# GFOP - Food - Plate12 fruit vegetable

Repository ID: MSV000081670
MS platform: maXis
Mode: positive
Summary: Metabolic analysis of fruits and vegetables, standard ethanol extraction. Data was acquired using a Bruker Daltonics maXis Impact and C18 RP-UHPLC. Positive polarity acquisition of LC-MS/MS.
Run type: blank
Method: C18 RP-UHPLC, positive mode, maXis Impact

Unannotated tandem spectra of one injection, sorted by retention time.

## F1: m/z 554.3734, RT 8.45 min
strong (>30%): 554.3734
weak (<5%): 551.8649 551.3599 551.3950 117.0910 363.1743

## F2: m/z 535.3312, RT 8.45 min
strong (>30%): 363.1734 497.2805 307.1107
medium (5-30%): 419.2361 364.1787 251.0483 498.2857 368.2858 441.2196 308.1115 420.2361 368.7861 475.2956 221.1503 359.2835
weak (<5%): 369.2872 87.0449 359.7876

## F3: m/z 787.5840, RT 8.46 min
strong (>30%): 731.5190 787.5821 675.4562 732.5289
medium (5-30%): 769.5670 676.4611 657.4507 713.5112 733.5229 714.5039 658.4495 770.5806 664.6273 184.0768 619.3956 678.4733 363.1724 666.6312

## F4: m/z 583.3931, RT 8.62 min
strong (>30%): 583.3934
weak (<5%): 558.0176 580.3887 581.3951 59.0514

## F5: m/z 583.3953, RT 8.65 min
strong (>30%): 583.3935
weak (<5%): 558.0179 455.3746 580.3839 456.3630 581.3871 117.0909

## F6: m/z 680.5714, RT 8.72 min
strong (>30%): 368.2882 353.2877 368.7876 359.2824
medium (5-30%): 359.7870 369.2863 354.2891 360.2855 221.1474 242.1465 350.2927 212.1478 380.2961 377.7950 515.4229
weak (<5%): 377.2931 515.9284 369.7861

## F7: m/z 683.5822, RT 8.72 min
strong (>30%): 353.2871 368.2888
medium (5-30%): 359.2836 354.2898 368.7896 359.7868 369.2867 350.2819
weak (<5%): 360.2834 515.4232 212.1462 221.1513 355.2900 369.7841 516.4299 360.7832 377.2922 350.7810

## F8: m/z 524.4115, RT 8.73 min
strong (>30%): 522.5983
medium (5-30%): 331.3020 381.3267

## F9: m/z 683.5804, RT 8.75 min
strong (>30%): 353.2876 368.2878
medium (5-30%): 368.7894 359.2839 354.2900 359.7828 369.2900 221.1507 350.2764
weak (<5%): 369.7823 355.2837 242.1494 377.2984 366.7830 515.4283 360.2805 370.7836 360.7776

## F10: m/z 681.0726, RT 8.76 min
strong (>30%): 353.2881 368.2877 368.7892 359.2854
medium (5-30%): 359.7859 369.2871 515.9254 354.2894 515.4294 377.2863 360.2845 350.2794 221.1493 369.7877
weak (<5%): 360.7921 370.2916 365.1374 355.2921

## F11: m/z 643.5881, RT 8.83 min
strong (>30%): 171.0156 391.3080
medium (5-30%): 643.5883 155.0203 153.0055 392.3091 172.0135 137.0097
weak (<5%): 189.0253 173.0155 407.3062 393.3091 139.0225 156.9996 156.0200 157.0220 389.2934 409.3029

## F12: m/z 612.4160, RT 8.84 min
strong (>30%): 612.4147
weak (<5%): 609.3591 609.4048 313.2737

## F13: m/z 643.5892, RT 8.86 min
strong (>30%): 171.0157 391.3076 155.0207
medium (5-30%): 643.5883 392.3112 172.0162 153.0045 137.0105 173.0120 156.0225
weak (<5%): 121.0164 393.3042 189.0246 139.0257 154.0035 407.3016 157.0056 389.2976

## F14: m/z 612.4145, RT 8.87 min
strong (>30%): 612.4153
weak (<5%): 175.1387

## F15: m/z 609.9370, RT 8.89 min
strong (>30%): 607.3747 447.2887

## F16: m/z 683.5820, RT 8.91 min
strong (>30%): 353.2865
medium (5-30%): 354.2893 368.2857 368.7885 359.2838 355.2903
weak (<5%): 369.2906 359.7825 360.2860 221.1531 171.0158 356.2907 350.2776 423.1834 377.2978 391.3163 643.5896

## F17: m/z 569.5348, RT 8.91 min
strong (>30%): 569.5347
medium (5-30%): 317.2527
weak (<5%): 131.0894 313.2920 331.3052 117.0740 318.2496 332.2993 149.0993 115.0804 95.0134 95.0868 117.0383 135.0877 147.0876 567.3511 299.2474 295.2828

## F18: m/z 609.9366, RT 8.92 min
strong (>30%): 606.9026 189.1152 278.2447 607.3629

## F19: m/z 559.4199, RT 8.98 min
strong (>30%): 559.4202
medium (5-30%): 301.0609 357.0672 299.0628 223.0677 287.0078 225.0520 356.0704 288.0138

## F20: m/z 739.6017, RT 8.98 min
strong (>30%): 739.5957
medium (5-30%): 737.5827
weak (<5%): 306.2812 599.5034 433.2965

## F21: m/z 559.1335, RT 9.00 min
strong (>30%): 559.1317
medium (5-30%): 357.0701 301.0560 223.0659 225.0618 224.0635 358.0614
weak (<5%): 557.3646 299.0707

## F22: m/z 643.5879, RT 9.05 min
strong (>30%): 171.0152 641.4352 391.3084 641.9379 155.0205
medium (5-30%): 643.5922 153.0044 172.0151 392.3104 137.0094 173.0152 393.3051
weak (<5%): 121.0140 156.0207 139.0254 189.0257 407.3054 641.3526

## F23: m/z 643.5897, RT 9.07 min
strong (>30%): 641.4363 171.0153 641.9363 391.3078
medium (5-30%): 155.0210 643.5847 153.0048 392.3080 172.0160 137.0097 173.0122
weak (<5%): 156.0203 393.3076 189.0260 121.0134 407.3011 139.0253 641.3414

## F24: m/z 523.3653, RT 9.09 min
strong (>30%): 523.3619
medium (5-30%): 381.3323 521.3381 211.0976 267.1177 331.3100 244.9582 131.0902

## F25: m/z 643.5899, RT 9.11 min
strong (>30%): 641.4370 641.9365 171.0149
medium (5-30%): 391.3072 643.5896 155.0204 392.3115 153.0046 172.0175
weak (<5%): 173.0134 137.0092 393.3074 156.0218 389.2879 407.3026 189.0256 139.0255 157.0161

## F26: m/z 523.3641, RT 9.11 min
strong (>30%): 523.3597
medium (5-30%): 381.3351 521.3491 331.3014 211.0958 313.2786

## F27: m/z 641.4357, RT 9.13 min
strong (>30%): 641.4354 171.0150
medium (5-30%): 391.3086 155.0207 392.3097 153.0050
weak (<5%): 137.0087 172.0152 407.3026 189.0245 139.0237 175.1340 639.4016 389.2866 393.3060 303.1446 157.0000 173.0099

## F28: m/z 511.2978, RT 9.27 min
strong (>30%): 511.2975
medium (5-30%): 275.1205 368.2865
weak (<5%): 229.1561 482.2921 509.3549 481.2914 508.5882

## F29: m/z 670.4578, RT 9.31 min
strong (>30%): 670.4579
medium (5-30%): 171.0165
weak (<5%): 391.3094 392.3096 644.5923 172.0164 155.0211 645.5869 337.3175 667.4185 157.0143 117.0923 173.0109 175.1329 148.9983 137.0109 389.2545 153.0042

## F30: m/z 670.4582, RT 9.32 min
strong (>30%): 670.4581
medium (5-30%): 171.0155
weak (<5%): 155.0212 392.3099 391.3073 644.5994 172.0153 645.5880 667.4047 393.3077 543.3722 389.2537 153.0077 668.4059 575.5057 667.4486 137.0079 573.4902

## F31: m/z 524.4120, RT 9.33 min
strong (>30%): 522.5988
medium (5-30%): 381.3316 522.5302
weak (<5%): 331.3079 382.3387 366.7677

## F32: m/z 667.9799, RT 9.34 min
strong (>30%): 171.0158 391.3090 643.5873
medium (5-30%): 644.5933 155.0212 392.3102 153.0029 172.0177 645.5878 117.0918 665.5817 137.0113 665.5541 665.4318 393.3117 173.0126 337.3134 407.3078

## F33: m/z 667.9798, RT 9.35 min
strong (>30%): 171.0151 391.3084 643.5919 155.0204
medium (5-30%): 644.5953 153.0045 172.0158 392.3166 173.0176 645.5901 665.5732 137.0080 175.1365 393.3153 389.2497 117.0905
weak (<5%): 622.0355 337.3129

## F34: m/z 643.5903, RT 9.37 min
strong (>30%): 171.0149 391.3077 643.5873
medium (5-30%): 155.0204 392.3107 153.0039 172.0145 173.0137 137.0092 189.0269 393.3104
weak (<5%): 121.0136 407.3023 156.0189 641.4283 108.0867 115.0778 139.0257

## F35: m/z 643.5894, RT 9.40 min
strong (>30%): 171.0155 391.3077 155.0199 643.5897
medium (5-30%): 153.0038 392.3110 137.0101 172.0163 393.3074 173.0151
weak (<5%): 139.0238 154.0029 407.3056 189.0279 641.4792 115.0775 156.0200 389.2898

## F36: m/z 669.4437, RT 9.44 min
strong (>30%): 669.4475 171.0147 391.3110
medium (5-30%): 155.0214 643.5880 392.3137 153.0071 644.5953 172.0153 667.3999 137.0091 666.5726 375.1197 393.1283 173.0149 156.0210 645.6001
weak (<5%): 507.9370

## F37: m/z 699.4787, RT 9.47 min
strong (>30%): 699.4769
weak (<5%): 575.4991 311.2983 599.5110 449.2901 117.0917 697.2789 600.5021 663.5713 384.3311 247.0106 577.5192

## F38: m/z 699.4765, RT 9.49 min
strong (>30%): 699.4770
weak (<5%): 575.5071 576.5101 247.0206 117.0933 697.4612 337.2734 601.5170 213.0099 697.5497 599.4955 175.1341 545.3809

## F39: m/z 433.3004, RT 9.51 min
strong (>30%): 197.0124 213.0076 247.0142 229.0033 232.9982 214.9874 231.0184 198.9934 217.0025 433.2987
medium (5-30%): 267.0916 198.0117 230.0046 248.0131 214.0073 194.9963 249.0085 218.0034

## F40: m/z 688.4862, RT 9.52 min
strong (>30%): 117.0925 353.2860 686.4525 175.1351 354.2890 355.2877 447.2928 686.9546 233.1756 563.3774 313.1986 505.3371 621.4215 389.2549
medium (5-30%): 186.1242 679.4581 331.2081 523.4066

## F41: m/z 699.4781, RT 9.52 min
strong (>30%): 699.4772
weak (<5%): 505.3387 175.1356 117.0932 575.5023 447.2980 389.2556 186.1258 599.5065 679.4600 621.4102 384.3322 697.5615 563.3652 233.1735

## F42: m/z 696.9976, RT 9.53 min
strong (>30%): 693.4513 694.4661 389.2525 563.3798 695.4706 175.1331 117.0902
medium (5-30%): 505.3281 505.3610 506.3511 233.1673 599.5093 171.0171 575.5042 227.1293 211.0910 371.2440 390.2580

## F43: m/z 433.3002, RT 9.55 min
strong (>30%): 247.0134 197.0129 229.0029 213.0082 232.9978 214.9881 217.0025 433.2975 198.9922 231.0172
medium (5-30%): 267.0908 281.1073 248.0146 230.0033 214.0088 182.9975 194.9959 198.0137

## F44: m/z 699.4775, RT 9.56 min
strong (>30%): 699.4778
weak (<5%): 384.3288 665.6027 401.3549 447.2945 575.4997 385.3363 117.0932 563.3825 666.6057 389.2524 175.1354 157.1043 402.3499 696.5529 621.4188 99.0808 696.4505

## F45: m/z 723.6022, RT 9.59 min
strong (>30%): 723.6020

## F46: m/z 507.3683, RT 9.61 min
strong (>30%): 507.3674
medium (5-30%): 195.1016 505.3288 313.2745 504.3189 251.1289
weak (<5%): 505.3889 229.1477

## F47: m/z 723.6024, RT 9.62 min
strong (>30%): 723.6025

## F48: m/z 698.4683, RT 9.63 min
strong (>30%): 384.3274 401.3549 665.5986
medium (5-30%): 385.3307 355.3008 666.6022 402.3575 698.4695
weak (<5%): 131.0872 367.3017 105.0706 117.0716 356.3056 386.3373 145.1025 286.2190 187.1487

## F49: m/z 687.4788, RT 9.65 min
strong (>30%): 353.2861 354.2891
medium (5-30%): 648.6429 382.3894 355.2884 647.6381 331.3042 383.3917 367.2714 366.7702 523.9146 523.4084 115.0764 684.4601 381.3878 313.2917 387.2372 684.9580

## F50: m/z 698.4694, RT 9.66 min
strong (>30%): 384.3279 401.3535 665.5986
medium (5-30%): 385.3303 666.6033 698.4683 402.3562 355.3010
weak (<5%): 131.0874 105.0717 367.2985 356.3045 117.0725 681.5956 145.1020 286.2199 683.6159 173.1346

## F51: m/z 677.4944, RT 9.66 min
strong (>30%): 381.3854 645.6304
medium (5-30%): 364.3593 646.6335 382.3896 663.6408 100.1134
weak (<5%): 365.3610 368.2901 627.6148

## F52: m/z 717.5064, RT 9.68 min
strong (>30%): 117.0930 575.5095 447.2961 175.1342 505.3333 563.3755 389.2509 186.1257 233.1741
medium (5-30%): 384.3281 371.2407 576.5079 448.2927 621.4210 291.2162 622.4223 401.3549 564.3758

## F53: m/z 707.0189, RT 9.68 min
strong (>30%): 703.6335 704.6360
medium (5-30%): 117.0917 175.1343 385.3287
weak (<5%): 108.0878 233.1761 386.3330 384.3309 402.3559 667.6022 137.1059 331.3066 115.0773 87.0446 99.0820 403.3603 157.1245

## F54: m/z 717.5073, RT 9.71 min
strong (>30%): 175.1348 447.2970 389.2517 117.0927 679.4599 505.3362 575.5048 563.3754 313.1994 621.4196 233.1758 186.1250 331.2129 157.1053 448.2982 157.1236
medium (5-30%): 371.2403 115.0780

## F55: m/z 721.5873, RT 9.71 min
strong (>30%): 721.5884
medium (5-30%): 117.0925 175.1329 505.3387 447.2916 389.2536 621.4241
weak (<5%): 186.1241 313.2032 563.3779 564.3813 599.5111 448.2942 506.3455 622.4147 331.2101 680.4631 157.1052

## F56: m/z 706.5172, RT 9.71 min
strong (>30%): 703.6323 117.0924 108.0876 175.1344 704.6381 99.0827 157.1238 115.0781 233.1743 385.3293
medium (5-30%): 137.1076 87.0453 386.3344 384.3296 577.5145 166.1270 667.6008 402.3588

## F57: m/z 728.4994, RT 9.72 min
strong (>30%): 728.4984
weak (<5%): 725.6118 117.0921 603.5350 447.2911 389.2578 175.1352 505.3358 186.1235 724.6102 157.1211 233.1803 148.9970 506.3379

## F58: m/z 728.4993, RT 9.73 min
strong (>30%): 728.4979
weak (<5%): 389.2521 447.2937 117.0931 175.1356 679.4621 505.3413 186.1259 157.1022 337.1040 603.5276 563.3727 724.6116 621.4235 564.3793 725.6084

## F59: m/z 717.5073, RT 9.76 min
strong (>30%): 447.2940 117.0928 505.3369 175.1345 389.2527 563.3777 679.4603 621.4218 233.1768 331.2096 313.2008 157.1063 115.0757 186.1249 575.5041 448.2952
medium (5-30%): 506.3362 390.2590

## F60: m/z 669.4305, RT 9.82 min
strong (>30%): 669.4302
medium (5-30%): 667.4020 646.4266 573.4821
weak (<5%): 575.4977 646.9381 200.1272 622.0392 389.1392

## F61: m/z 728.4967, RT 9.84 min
strong (>30%): 728.4960
medium (5-30%): 603.5373 599.5029 726.9838
weak (<5%): 725.4913 726.4918 337.0992 604.5401 148.9977 600.5195 601.5219 725.6086

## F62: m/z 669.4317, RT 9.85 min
strong (>30%): 669.4290
medium (5-30%): 667.4054 329.1171 357.1062 575.4987 646.4195 573.4871
weak (<5%): 646.9312 622.0238 151.1515

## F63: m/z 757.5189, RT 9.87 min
strong (>30%): 757.5188
medium (5-30%): 184.0752
weak (<5%): 755.4655 631.5660 447.2924 389.2505 175.1359 117.0939

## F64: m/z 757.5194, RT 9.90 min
strong (>30%): 757.5190
weak (<5%): 563.3804 184.0733 117.0921 186.1248 447.2953 389.2477 755.4611 175.1374 505.3366 621.4227 233.1759 680.4583 737.5048 313.1965 157.1038 99.0822

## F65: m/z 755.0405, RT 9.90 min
strong (>30%): 117.0926 505.3330 186.1246 447.2948 679.4577 175.1333 389.2490 621.4155 233.1760 184.0741 563.3766 215.1478 313.1949 331.2113
medium (5-30%): 291.2166 244.1645 564.3797 157.1046

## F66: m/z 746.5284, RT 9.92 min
strong (>30%): 117.0924 389.2531 447.2951 505.3340 175.1341 563.3789 621.4205 679.4603 186.1251 737.5021 233.1756 313.2010 331.2097
medium (5-30%): 157.1058 564.3831 157.1212 115.0765 506.3403

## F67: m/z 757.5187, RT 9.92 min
strong (>30%): 757.5187
weak (<5%): 117.0928 389.2526 679.4575 447.2937 184.0757 621.4210 157.1042 186.1255 505.3309 175.1346 755.4664 313.1989 737.5060

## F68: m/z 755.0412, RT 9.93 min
strong (>30%): 117.0928 447.2945 621.4238 389.2536 175.1342 505.3346 186.1239 563.3759 679.4606 233.1746 157.1073 737.5045 184.0742
medium (5-30%): 115.0775 215.1479 273.1839 313.2016 680.4645

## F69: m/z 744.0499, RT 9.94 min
strong (>30%): 389.2523 117.0925 447.2953 505.3366 563.3788 621.4209 175.1339 679.4630 186.1257 233.1745 737.4998 157.1053 331.2096 157.1208
medium (5-30%): 313.2006 564.3780 99.0818 115.0772

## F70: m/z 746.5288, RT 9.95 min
strong (>30%): 389.2513 447.2939 117.0929 563.3782 505.3357 175.1337 679.4643 157.1036 621.4191 233.1765 186.1254 737.5035 313.2003
medium (5-30%): 331.2112 115.0767 448.2979 738.5090 99.0813

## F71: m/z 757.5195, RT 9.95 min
strong (>30%): 757.5192
weak (<5%): 447.2950 117.0920 505.3365 389.2516 679.4626 737.5029 186.1243 621.4151 563.3779 184.0739 175.1348 157.1064 755.4644

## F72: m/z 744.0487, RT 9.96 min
strong (>30%): 447.2947 389.2530 505.3359 117.0925 621.4185 563.3778 679.4602 175.1352 115.0767 233.1758 737.5030 157.1058
medium (5-30%): 331.2092 313.1987 157.1243 99.0818 503.3189 186.1254

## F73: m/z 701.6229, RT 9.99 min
strong (>30%): 698.4503 698.9514 384.3275 699.4553 401.3551
medium (5-30%): 385.3287 665.5986 575.5059 666.6069 699.9590 577.5192 402.3554 675.4431 675.9601 603.5361 576.5102
weak (<5%): 355.3006 105.0714

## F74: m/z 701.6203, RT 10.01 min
strong (>30%): 698.4507 698.9512 384.3284 699.4565 401.3513 665.5972
medium (5-30%): 699.9551 575.5043 402.3604 385.3302 577.5245 666.6023 675.4443 355.3043 675.9487 576.5041 578.5236
weak (<5%): 131.0865
